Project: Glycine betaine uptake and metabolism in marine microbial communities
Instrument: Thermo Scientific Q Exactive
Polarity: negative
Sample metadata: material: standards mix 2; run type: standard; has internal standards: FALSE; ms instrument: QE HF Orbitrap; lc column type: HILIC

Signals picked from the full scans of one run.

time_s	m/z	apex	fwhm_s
1071	174.9650	1.5e5	27
1071	134.9847	1.0e5	6
1073	111.0189	2.2e5	5
1073	100.0030	1.6e5	7
1074	61.0036	5.4e5	8
1074	61.0048	5.2e5	7
1074	227.9858	2.1e5	23
1074	280.9057	1.3e5	22
1074	134.9809	1.7e5	13
1075	60.9474	2.8e5	40
1075	61.0359	2.5e5	15
1076	143.0704	1.1e5	16
1076	123.9011	1.0e5	11
1077	60.9672	6.9e5	11
1077	249.9703	1.2e5	13
1079	60.9735	2.0e5	8
1079	192.9757	1.7e5	27
1079	116.9334	1.4e5	8
1079	112.9981	1.0e5	7
1081	74.0235	2.1e5	35
1081	80.0106	1.8e5	48
1082	206.9523	1.5e5	20
1084	125.0346	3.9e5	22
1084	94.0287	1.2e5	11
1084	113.0346	1.2e5	8
1086	132.9834	4.3e5	150
1086	87.0189	1.4e5	37
1087	61.0097	2.0e5	13
1087	133.9842	1.4e5	8
1087	246.9299	1.4e5	11
1088	60.9786	2.7e5	9
1088	60.7634	1.6e5	13
1088	199.1699	1.4e5	18
1089	130.0401	6.4e5	8
1089	162.0665	3.8e5	9
1089	186.0780	3.4e5	9
1089	175.0619	3.2e5	9
1089	163.0618	6.7e5	6
1089	122.0349	6.6e5	6
1089	150.0665	6.0e5	13
